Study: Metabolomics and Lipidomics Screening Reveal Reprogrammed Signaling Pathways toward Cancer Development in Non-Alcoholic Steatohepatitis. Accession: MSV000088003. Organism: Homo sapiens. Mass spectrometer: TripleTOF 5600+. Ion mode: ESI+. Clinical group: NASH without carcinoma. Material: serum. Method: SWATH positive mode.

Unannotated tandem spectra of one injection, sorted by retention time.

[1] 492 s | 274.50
mass/charge;INTENSITY
57.068;2
120.078;3
121.027;3
121.088;2
133.084;4
149.023;100
150.026;12
205.085;10
221.115;3
258.111;2
259.155;2
260.182;5
270.280;4

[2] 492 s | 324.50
mass/charge;INTENSITY
87.044;40
89.058;97
112.893;23
131.070;26
133.085;100
155.069;32
173.128;23
175.095;31
217.106;23
261.131;27
283.178;25
285.178;23
287.142;23
294.165;97
301.146;23
304.181;29
305.160;31
309.197;26
311.209;35
313.151;35
316.165;22
321.131;31

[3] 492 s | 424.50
mass/charge;INTENSITY
89.059;42
133.086;73
177.112;27
207.035;36
221.084;29
295.103;42
385.245;35
391.222;43
396.753;36
397.248;43
405.163;29
405.757;98
406.260;60
407.170;34
409.190;43
410.133;32
411.213;49
412.213;25
413.246;35
414.256;25
415.251;100
416.260;37

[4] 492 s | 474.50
mass/charge;INTENSITY
89.060;17
133.085;30
147.066;13
177.111;16
341.018;25
429.088;22
445.118;28
445.273;17
446.123;15
452.291;14
453.210;24
454.288;45
454.791;16
455.253;38
456.256;13
459.281;100
460.286;49
460.789;14
461.293;41
461.798;23
462.295;13
472.283;22

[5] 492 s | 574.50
mass/charge;INTENSITY
89.058;7
133.085;13
155.069;5
177.111;6
305.158;5
499.274;5
543.303;100
544.308;37
545.311;8
555.242;11
557.257;4
560.329;77
561.336;34
562.335;13
563.345;4
564.347;7
565.285;25
565.354;12
565.856;10
566.318;13
571.359;7
572.360;6

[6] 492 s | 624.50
mass/charge;INTENSITY
89.058;7
133.085;18
155.069;9
177.111;10
305.159;6
349.183;5
499.271;5
543.301;7
587.324;100
588.330;54
589.328;15
602.358;5
604.350;76
605.356;52
606.356;21
607.357;7
609.308;58
610.312;20
611.316;8
618.334;6
620.884;6
621.384;5

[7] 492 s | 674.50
mass/charge;INTENSITY
641.895;23
642.397;27
650.395;43
650.895;14
651.395;16
652.368;16
652.887;13
653.343;48
654.377;18
655.404;33
656.395;22
660.877;20
661.383;25
664.376;23
666.382;14
667.410;25
668.404;17
669.306;100
670.317;30
671.309;22
672.377;13
672.871;17

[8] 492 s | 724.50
mass/charge;INTENSITY
445.255;50
574.300;45
645.339;100
646.346;41
696.427;23
697.433;60
697.933;43
698.431;29
699.445;36
700.437;30
705.430;78
705.932;55
706.431;35
708.417;36
713.432;28
715.415;24
716.417;38
716.914;28
717.418;23
719.418;23
721.431;78
722.432;50

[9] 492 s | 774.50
mass/charge;INTENSITY
645.334;50
751.416;36
752.312;87
752.816;55
752.965;98
753.315;44
753.462;100
753.969;51
754.447;50
758.412;45
759.422;36
759.843;45
760.348;58
760.961;75
761.464;70
761.963;44
763.298;34
768.850;54
769.351;47
771.321;44
771.945;32
772.447;32

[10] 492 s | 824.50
mass/charge;INTENSITY
804.484;15
807.491;28
807.991;15
808.502;59
808.840;100
809.004;43
809.340;86
809.510;43
809.840;48
810.002;15
810.510;56
811.518;31
816.003;15
816.500;54
817.002;47
817.489;37
818.003;15
818.477;22
819.391;25
819.831;20
820.339;19
822.486;15

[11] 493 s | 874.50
mass/charge;INTENSITY
851.441;33
854.465;26
854.973;22
855.494;23
855.977;28
856.477;21
859.021;22
859.514;25
860.495;34
862.482;36
863.020;30
863.521;60
864.031;73
864.531;100
865.034;47
865.465;23
865.526;26
868.492;23
871.523;28
872.030;53
872.531;56
874.488;24

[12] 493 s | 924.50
mass/charge;INTENSITY
901.507;42
902.010;47
902.504;60
903.009;48
903.508;60
904.531;35
905.550;30
907.546;51
908.545;25
910.003;29
910.510;47
910.998;30
911.515;35
915.551;33
916.532;29
917.526;28
918.548;36
919.057;30
919.563;100
920.073;65
920.561;57
921.577;74

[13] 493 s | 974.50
mass/charge;INTENSITY
950.536;14
951.543;25
952.523;18
953.546;19
957.538;26
958.048;14
958.539;38
959.030;22
959.560;100
960.556;57
961.534;32
962.579;14
963.558;20
965.544;23
966.077;20
966.534;16
967.523;20
969.552;18
970.538;16
971.072;16
971.563;33
972.554;33

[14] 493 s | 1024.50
mass/charge;INTENSITY
974.594;48
975.101;48
994.079;50
1001.541;78
1003.565;95
1004.539;53
1005.113;46
1005.580;58
1006.075;46
1008.585;58
1010.552;46
1012.123;49
1012.575;57
1013.589;84
1014.072;54
1014.590;77
1015.599;58
1017.611;47
1019.603;63
1020.520;100
1021.085;66
1021.524;85

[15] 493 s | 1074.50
mass/charge;INTENSITY
1046.649;11
1052.576;20
1053.621;20
1054.614;64
1055.626;43
1056.590;65
1057.103;12
1057.585;44
1058.586;17
1059.587;24
1060.112;11
1060.615;24
1061.568;18
1061.638;16
1064.599;14
1068.616;26
1069.097;15
1069.589;21
1070.617;100
1071.619;76
1072.122;10
1072.619;26

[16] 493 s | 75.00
mass/charge;INTENSITY
51.021;2
53.001;13
53.038;3
55.054;4
57.033;3
59.051;100
60.050;8
60.079;2
61.032;10
69.043;9
72.080;3

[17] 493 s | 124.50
mass/charge;INTENSITY
55.055;11
57.071;7
58.065;52
59.050;28
59.072;17
65.039;22
70.065;8
72.081;8
73.065;12
77.040;9
79.056;5
84.047;6
85.066;12
91.056;12
92.054;6
93.061;8
109.011;7
114.093;12
118.088;100
119.091;10
121.030;19
122.097;9

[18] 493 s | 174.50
mass/charge;INTENSITY
59.049;19
73.066;24
79.055;24
84.959;26
86.097;31
89.060;22
93.070;26
105.070;21
107.051;21
118.080;34
132.106;22
133.066;33
135.043;45
149.023;100
160.094;21
161.100;29
162.113;80
163.037;42
163.117;31
169.087;19
171.117;32
172.105;28

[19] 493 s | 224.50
mass/charge;INTENSITY
69.069;18
91.053;26
93.070;18
111.117;19
118.060;17
121.065;19
129.071;24
133.094;19
141.002;19
149.023;79
159.066;47
165.056;36
173.088;23
177.123;24
195.081;17
205.156;100
209.103;17
209.148;18
211.145;47
213.143;21
217.105;25
220.181;29

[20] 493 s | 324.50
mass/charge;INTENSITY
69.033;37
87.043;37
89.059;100
123.085;34
133.085;95
155.068;33
162.095;25
177.112;40
217.097;26
227.114;24
259.145;28
261.122;28
273.125;73
274.112;52
287.147;32
294.172;91
295.169;26
301.144;47
302.679;29
305.158;33
306.182;38
315.136;55

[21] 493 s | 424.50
mass/charge;INTENSITY
86.060;32
89.061;39
133.087;57
149.024;28
177.114;32
207.037;25
221.085;34
341.022;23
391.230;40
396.760;42
402.277;24
405.169;36
405.762;71
406.266;60
407.179;53
409.181;43
411.227;40
413.235;30
415.261;100
416.240;30
416.737;24
421.158;33

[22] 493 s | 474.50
mass/charge;INTENSITY
86.059;14
89.058;23
133.085;33
147.065;15
177.110;14
221.082;19
295.103;14
341.015;34
369.120;24
429.085;31
445.118;36
446.124;16
452.290;14
453.202;23
454.283;28
454.790;21
455.242;21
459.280;100
460.284;52
461.290;43
461.793;21
472.276;14

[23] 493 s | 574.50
mass/charge;INTENSITY
89.058;7
133.085;16
155.070;6
177.112;8
543.302;100
544.306;34
545.310;9
547.336;8
555.243;12
556.350;5
560.329;76
561.334;34
562.335;13
564.356;20
565.285;22
565.357;16
565.860;10
566.295;9
566.354;6
571.356;6
571.860;6
572.357;7

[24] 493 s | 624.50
mass/charge;INTENSITY
89.060;8
133.086;19
155.071;10
177.112;10
305.159;7
349.185;5
499.274;5
543.301;6
587.328;100
588.334;59
589.334;15
602.368;6
604.353;77
605.360;53
606.362;22
607.361;6
609.310;64
610.317;22
611.313;8
618.336;7
620.891;6
621.387;6

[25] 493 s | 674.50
mass/charge;INTENSITY
641.892;33
642.396;36
649.894;35
650.392;47
650.883;18
652.378;19
652.885;19
653.332;32
653.387;19
654.359;26
655.405;41
656.403;30
660.874;21
661.383;23
664.373;23
666.391;19
667.399;23
669.308;100
670.313;53
671.309;32
671.866;19
672.365;27

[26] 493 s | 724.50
mass/charge;INTENSITY
445.253;36
574.300;42
645.334;100
646.341;38
696.425;24
697.433;56
697.930;58
698.429;32
699.442;48
700.443;42
704.436;22
705.428;69
705.930;50
706.428;39
708.416;37
709.420;21
710.419;20
713.436;22
716.412;26
716.911;23
721.427;65
722.424;41

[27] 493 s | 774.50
mass/charge;INTENSITY
645.330;43
752.318;73
752.809;49
752.964;100
753.313;38
753.468;83
753.969;51
754.449;48
758.415;36
759.427;38
759.846;42
760.348;62
760.841;43
760.963;59
761.466;62
761.960;38
763.304;32
768.852;52
769.349;54
771.308;42
771.950;33
772.448;31

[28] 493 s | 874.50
mass/charge;INTENSITY
850.500;23
851.443;24
854.482;39
854.979;36
855.464;28
856.475;25
858.462;23
860.494;30
861.475;31
862.481;50
863.026;27
863.497;63
864.031;70
864.537;100
865.031;52
865.514;38
867.022;23
871.024;24
871.527;39
872.029;54
872.525;66
874.508;26

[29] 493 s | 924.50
mass/charge;INTENSITY
901.490;30
901.999;35
902.498;80
903.004;48
903.509;56
904.019;33
904.518;39
907.553;32
909.510;36
909.995;34
910.504;38
911.017;40
911.516;36
912.519;29
915.527;41
918.527;38
919.560;100
920.065;33
920.565;50
921.040;37
921.563;75
922.572;39

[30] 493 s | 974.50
mass/charge;INTENSITY
950.560;16
951.055;17
951.548;13
953.525;23
954.525;14
956.557;13
957.526;35
958.034;24
958.541;25
959.050;27
959.546;100
960.547;53
961.557;22
962.578;14
963.575;14
965.530;20
966.020;14
966.536;20
967.564;12
969.523;12
971.560;31
972.055;14

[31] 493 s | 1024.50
mass/charge;INTENSITY
994.090;33
1001.555;100
1002.545;58
1003.570;61
1004.612;45
1005.077;43
1005.574;83
1006.570;49
1007.097;43
1007.540;34
1008.066;51
1012.563;32
1013.578;60
1014.083;61
1014.591;51
1017.579;42
1018.622;39
1019.598;81
1020.537;95
1021.067;32
1021.575;38
1022.591;42

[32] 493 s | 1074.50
mass/charge;INTENSITY
1038.629;15
1053.614;16
1054.359;11
1054.618;67
1055.601;32
1056.592;72
1057.050;18
1057.612;18
1058.609;21
1059.572;15
1059.647;12
1060.612;11
1061.584;17
1064.631;14
1066.610;11
1068.167;14
1068.625;24
1069.611;14
1070.629;100
1071.628;55
1072.554;13
1072.619;24

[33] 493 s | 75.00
mass/charge;INTENSITY
53.004;8
53.039;5
55.054;5
59.049;100
60.051;10
60.081;6
61.030;6
61.040;4
65.037;3
69.044;19
70.065;7
72.045;2
72.082;11

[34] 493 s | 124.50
mass/charge;INTENSITY
55.053;7
56.049;7
58.032;8
58.065;100
59.050;37
59.073;32
65.038;23
67.055;7
70.065;8
72.080;16
73.068;13
77.037;17
78.037;9
79.058;8
81.070;8
84.080;8
103.057;10
106.070;9
109.010;9
117.084;8
118.087;96
121.026;8

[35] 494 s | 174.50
mass/charge;INTENSITY
86.095;32
105.068;26
130.060;30
132.103;39
133.065;27
135.042;56
135.098;30
141.956;25
146.062;23
149.022;97
150.024;34
152.070;26
157.088;24
160.095;34
161.093;23
162.111;100
163.036;44
163.116;46
169.081;22
170.096;48
171.105;32
171.147;22

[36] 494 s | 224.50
mass/charge;INTENSITY
77.036;19
91.052;20
93.069;21
119.080;18
121.064;19
127.109;15
129.067;19
138.123;16
149.022;100
155.068;17
159.064;39
165.055;32
173.075;23
203.047;15
205.157;88
206.160;19
207.171;17
211.143;64
217.105;18
219.174;26
220.182;36
222.113;17

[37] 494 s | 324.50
mass/charge;INTENSITY
89.060;52
133.086;67
177.114;18
217.106;17
219.123;18
227.122;17
255.115;18
261.131;19
273.124;82
274.117;40
287.141;29
288.131;24
294.169;78
301.142;20
305.162;27
311.208;15
313.145;15
314.152;15
315.135;100
317.122;21
319.169;21
321.137;20

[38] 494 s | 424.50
mass/charge;INTENSITY
86.059;36
89.058;45
133.084;76
177.108;35
195.116;27
221.084;34
295.101;57
327.209;32
391.224;35
395.227;30
396.757;34
405.163;33
405.761;85
406.255;33
409.190;62
410.119;39
411.214;42
412.217;27
413.244;28
415.256;100
416.256;45
421.154;35

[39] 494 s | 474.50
mass/charge;INTENSITY
86.060;21
89.060;19
133.085;33
147.065;21
177.111;17
221.083;31
341.017;50
369.123;21
429.090;27
445.121;43
445.280;17
453.215;28
454.287;40
454.783;17
455.250;35
459.282;100
460.287;50
461.293;62
461.796;31
462.289;22
467.249;19
472.275;25

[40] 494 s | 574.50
mass/charge;INTENSITY
87.045;6
89.060;17
133.087;36
177.114;19
221.140;5
543.304;87
544.309;27
545.307;8
547.337;69
548.340;25
555.246;10
560.330;71
561.333;28
562.336;11
564.362;100
565.364;52
565.860;8
566.292;7
566.360;16
569.319;32
570.331;14
571.353;6

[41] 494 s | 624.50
mass/charge;INTENSITY
89.059;7
133.086;18
155.071;8
177.113;10
261.136;5
305.162;6
349.186;6
543.305;6
587.329;100
588.335;47
589.336;14
604.356;73
605.361;50
606.362;21
607.365;6
609.312;58
610.320;19
611.331;6
613.376;5
618.337;7
620.893;7
621.391;5

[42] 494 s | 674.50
mass/charge;INTENSITY
641.893;30
642.393;35
649.895;24
650.396;43
650.883;18
652.368;18
653.356;40
654.398;16
655.409;39
656.400;24
656.907;14
657.879;16
660.877;17
661.366;23
664.379;18
667.409;17
668.404;14
669.313;100
670.317;36
671.305;23
671.870;22
672.369;23

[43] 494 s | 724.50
mass/charge;INTENSITY
445.253;47
574.298;46
645.335;83
646.333;42
697.433;49
697.934;51
698.430;35
699.438;47
700.443;50
701.420;28
705.431;78
705.930;58
706.425;42
707.405;29
708.418;37
709.414;31
711.430;31
713.441;39
716.413;50
719.419;29
721.425;100
722.426;63

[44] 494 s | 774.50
mass/charge;INTENSITY
645.332;46
752.313;61
752.450;42
752.815;36
752.964;100
753.465;100
753.966;53
754.342;39
754.458;47
758.425;47
759.429;41
759.849;43
760.346;64
760.844;40
760.960;61
761.466;58
761.963;35
768.849;49
769.352;44
771.321;42
771.940;38
772.442;37

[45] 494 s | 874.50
mass/charge;INTENSITY
850.501;24
851.431;34
852.481;20
853.494;21
854.452;28
854.969;21
855.484;37
855.993;23
861.492;24
862.482;36
863.018;26
863.526;50
864.025;86
864.533;100
865.028;54
865.517;51
866.020;21
866.489;20
869.513;19
871.533;27
872.030;65
872.528;54

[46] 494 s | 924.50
mass/charge;INTENSITY
902.000;36
902.495;72
903.011;52
903.512;48
904.011;47
905.544;35
907.543;46
909.513;32
910.508;54
910.993;40
911.496;35
912.538;30
913.554;29
914.546;31
915.534;44
916.037;31
918.564;35
919.061;30
919.558;100
920.066;73
920.562;69
921.577;64

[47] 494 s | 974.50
mass/charge;INTENSITY
919.568;16
926.562;16
934.588;22
950.563;20
951.048;16
951.542;27
952.532;32
953.521;26
957.523;33
958.031;15
958.540;26
959.017;18
959.539;100
960.069;15
960.554;41
961.554;24
962.566;19
963.396;18
963.576;20
969.552;30
971.557;29
972.559;19

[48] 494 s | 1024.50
mass/charge;INTENSITY
974.596;56
976.108;57
982.109;42
983.612;55
998.608;56
1001.612;100
1003.547;67
1004.592;50
1005.091;60
1006.078;55
1006.590;74
1010.609;71
1012.571;58
1013.590;65
1014.566;57
1015.089;65
1015.587;53
1016.548;49
1018.639;52
1020.542;62
1021.077;50
1021.562;76

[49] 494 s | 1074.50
mass/charge;INTENSITY
1029.646;13
1044.632;16
1052.624;13
1053.084;15
1053.604;12
1054.622;52
1055.134;11
1055.646;38
1056.598;72
1057.131;12
1057.606;44
1058.589;33
1060.624;19
1061.620;17
1062.617;14
1066.118;12
1068.613;16
1069.178;11
1069.601;17
1070.618;100
1071.641;60
1072.612;18

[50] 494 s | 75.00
mass/charge;INTENSITY
51.022;7
53.002;12
53.036;3
55.054;3
56.050;11
57.031;5
59.000;2
59.049;100
60.050;16
61.028;6
61.040;10
65.039;2
69.044;29
70.064;3
72.081;3
73.064;3

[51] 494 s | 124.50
mass/charge;INTENSITY
55.055;8
58.066;84
59.050;20
59.073;29
60.045;8
65.038;16
67.054;5
70.067;9
72.081;11
73.065;10
77.038;12
79.055;8
83.048;9
86.097;6
89.062;6
91.054;8
103.054;5
114.092;6
118.087;100
120.082;12
121.030;7
122.102;5

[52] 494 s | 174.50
mass/charge;INTENSITY
79.051;23
84.957;22
86.094;26
95.083;20
107.047;23
107.082;22
117.060;23
132.103;19
133.066;27
135.044;55
135.106;22
141.958;28
143.119;20
147.086;20
149.023;100
150.027;40
153.076;24
162.113;78
163.039;43
163.117;23
170.095;36
171.092;24

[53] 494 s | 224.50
mass/charge;INTENSITY
77.040;17
91.055;22
93.070;21
121.067;16
129.073;24
133.101;14
141.003;17
145.103;15
147.083;17
149.024;100
150.028;18
153.092;16
159.067;36
165.056;18
177.055;30
205.162;50
206.167;14
211.143;42
215.126;19
217.110;23
219.171;14
220.181;20

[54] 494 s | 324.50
mass/charge;INTENSITY
87.044;18
89.060;57
112.898;20
131.073;20
133.088;49
155.075;20
177.112;25
197.929;26
219.124;19
227.119;43
228.106;28
255.115;34
273.124;95
274.113;24
287.147;22
294.170;44
301.141;23
304.191;20
305.166;29
311.204;18
315.137;100
316.186;21

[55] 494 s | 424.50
mass/charge;INTENSITY
86.058;29
89.060;35
133.084;54
147.063;19
177.112;24
207.029;26
221.083;22
283.168;25
391.223;30
396.755;25
397.255;20
404.755;20
405.166;28
405.761;58
406.260;36
409.181;28
411.217;19
411.718;28
414.260;23
415.257;100
416.254;31
417.255;24

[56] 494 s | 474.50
mass/charge;INTENSITY
89.060;23
133.086;34
147.064;18
177.112;19
221.084;26
341.016;46
369.126;27
429.092;31
445.119;41
445.277;18
446.121;24
452.283;21
453.213;27
454.289;39
454.790;20
455.244;33
459.279;100
460.284;52
461.292;64
461.798;29
462.296;20
472.283;21

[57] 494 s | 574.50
mass/charge;INTENSITY
89.060;15
133.087;44
134.091;7
177.113;29
221.139;9
265.166;7
309.191;6
503.310;7
543.303;45
544.309;15
547.334;100
548.337;44
549.339;11
560.328;38
561.333;14
564.359;88
565.361;68
565.859;6
566.364;27
569.316;54
570.323;18
571.337;10

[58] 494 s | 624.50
mass/charge;INTENSITY
89.059;7
133.085;16
155.070;9
177.113;9
305.161;7
349.186;6
499.276;6
543.300;6
587.328;100
588.334;52
589.337;14
602.377;8
604.354;80
605.361;52
606.364;23
607.359;6
609.310;45
610.318;16
611.322;6
618.347;6
620.890;8
621.392;7

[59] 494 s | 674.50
mass/charge;INTENSITY
641.895;47
642.398;44
649.891;37
650.399;69
650.890;26
651.393;21
652.881;23
653.375;41
654.375;24
655.409;44
656.406;31
660.877;24
661.371;24
663.388;23
664.382;33
666.383;21
667.414;25
668.387;24
669.311;100
670.308;24
671.318;23
672.378;29

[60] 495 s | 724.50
mass/charge;INTENSITY
445.251;43
574.296;37
645.335;94
646.331;35
697.431;76
697.934;56
698.431;37
699.447;52
700.449;43
701.437;26
704.421;28
705.430;86
705.931;64
706.431;42
708.417;38
709.419;29
712.425;26
713.423;30
716.408;43
716.915;28
721.426;100
722.426;49

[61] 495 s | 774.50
mass/charge;INTENSITY
645.332;39
751.949;30
752.314;55
752.462;32
752.807;44
752.967;91
753.464;100
753.965;52
754.463;38
758.424;34
759.850;44
760.345;43
760.837;32
760.962;69
761.464;71
761.962;37
764.451;33
768.844;46
769.352;42
771.324;31
771.943;31
772.450;33

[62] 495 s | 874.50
mass/charge;INTENSITY
852.487;17
853.478;18
854.463;30
854.974;23
855.491;29
859.002;17
859.506;24
860.465;27
861.476;25
862.483;23
863.020;27
863.515;48
864.030;84
864.532;100
865.024;52
865.504;47
869.497;18
871.014;30
871.518;23
872.028;65
872.532;66
874.494;25

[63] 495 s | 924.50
mass/charge;INTENSITY
902.002;44
902.500;53
903.008;46
903.505;47
904.030;31
905.539;27
906.522;41
907.541;33
910.002;36
910.501;49
911.012;41
911.520;32
914.543;28
915.548;49
916.028;25
918.535;37
919.561;100
920.061;80
920.561;65
921.070;24
921.566;69
922.582;43
